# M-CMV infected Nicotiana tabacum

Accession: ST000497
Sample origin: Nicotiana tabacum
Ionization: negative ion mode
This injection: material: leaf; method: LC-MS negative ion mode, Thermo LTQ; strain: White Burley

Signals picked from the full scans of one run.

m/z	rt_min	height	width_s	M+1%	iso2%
749.5	5.72	7.4e3	6	-	-
819.1	5.72	5.7e3	4	-	-
447.6	5.73	1.5e4	50	31	-
697.5	5.73	1.4e4	2	18	-
761.7	5.73	9.6e3	45	-	-
744.8	5.73	9.0e3	5	-	-
869.3	5.73	7.7e3	18	-	-
711.0	5.73	4.9e4	4	42	-
954.5	5.73	3.2e4	2	-	-
697.0	5.73	1.5e4	2	-	-
859.5	5.73	1.3e4	2	-	-
653.6	5.73	1.2e4	3	52	23
667.5	5.73	1.2e4	3	-	-
515.4	5.73	8.3e3	2	27	-
637.6	5.74	1.5e5	3	37	7
316.9	5.74	1.1e5	3	-	-
636.6	5.74	8.0e4	2	-	-
955.0	5.74	2.7e4	2	56	14
635.5	5.74	1.6e4	3	-	-
653.2	5.74	1.6e4	2	39	-
764.5	5.74	1.3e4	2	65	17
663.9	5.74	1.3e4	3	-	-
664.7	5.74	1.1e4	3	-	-
665.5	5.74	9.9e3	2	43	-
650.7	5.74	9.7e3	3	38	-
936.3	5.74	7.1e3	3	-	-
721.6	5.74	6.2e3	8	-	-
277.4	5.74	5.5e3	3	-	-
318.6	5.75	2.5e6	2	19	3
317.7	5.75	7.3e5	2	-	-
364.4	5.75	1.2e4	2	21	-
836.2	5.75	7.7e3	2	-	-
722.6	5.75	7.7e3	2	-	-
953.5	5.75	7.3e3	4	-	-
937.3	5.75	7.2e3	8	68	-
634.6	5.75	6.8e3	3	-	-
763.6	5.75	6.4e3	3	-	-
599.4	5.76	2.1e4	5	39	-
868.2	5.76	8.3e3	15	-	-
594.1	5.76	1.8e4	2	39	-
580.3	5.76	1.1e4	1	28	14
452.5	5.76	1.0e4	1	34	-
352.5	5.77	1.2e4	2	-	-
283.4	5.78	1.8e6	2	18	2
568.1	5.78	2.1e4	1	-	-
874.7	5.78	1.4e4	46	58	-
859.5	5.78	1.3e4	2	-	-
629.2	5.78	1.2e4	2	35	13
329.2	5.78	1.2e4	3	-	-
566.0	5.78	6.8e3	2	-	-
855.5	5.78	6.4e3	6	-	-
731.7	5.78	5.9e3	24	-	-
566.8	5.79	1.0e4	3	-	-
667.3	5.79	9.2e3	3	56	-
350.6	5.80	1.0e4	2	-	-
679.4	5.80	9.0e3	3	-	-
395.1	5.80	8.6e3	2	-	-
277.3	5.80	7.8e3	2	-	-
394.4	5.80	5.9e3	2	-	-
515.3	5.80	5.7e3	2	33	-
445.5	5.81	9.0e4	52	-	-
937.6	5.81	5.8e3	5	-	-
659.7	5.82	3.4e4	7	-	-
227.3	5.82	3.1e4	2	17	-
660.9	5.82	2.8e4	10	47	-
301.0	5.82	2.3e4	2	-	-
653.5	5.82	1.5e4	2	40	-
659.1	5.82	2.8e4	2	-	-
135.0	5.82	1.8e4	6	-	-
662.9	5.82	9.9e3	12	-	-
750.6	5.82	9.6e3	18	54	28
859.5	5.82	8.1e3	4	-	-
759.7	5.83	3.1e4	48	63	-
309.5	5.83	1.0e4	2	-	-
311.5	5.84	1.8e4	4	25	10
385.1	5.84	1.4e4	4	23	-
417.5	5.84	1.1e4	39	-	-
401.1	5.84	2.3e4	3	19	-
429.1	5.84	2.2e4	4	23	-
399.0	5.84	1.1e4	8	-	-
599.4	5.84	1.0e4	3	42	22
762.8	5.84	5.4e3	8	-	-
446.5	5.85	3.2e4	52	-	-
357.2	5.85	1.8e4	4	25	-
400.2	5.85	7.9e3	6	-	-
717.7	5.86	2.4e4	48	-	-
282.5	5.86	6.3e3	9	-	-
355.1	5.87	1.0e4	6	-	-
669.6	5.87	5.5e3	6	-	-
745.3	5.87	3.2e5	5	46	12
833.5	5.87	1.2e4	5	-	-
297.4	5.87	7.9e3	3	20	-
830.9	5.87	7.3e3	14	-	-
513.3	5.88	3.0e4	5	30	-
183.2	5.88	6.6e3	95	-	-
723.6	5.89	8.1e3	9	-	-
886.6	5.89	5.6e3	9	-	-
665.6	5.90	5.5e3	4	-	-
845.7	5.91	9.4e3	3	-	-
570.1	5.92	1.3e4	2	30	-
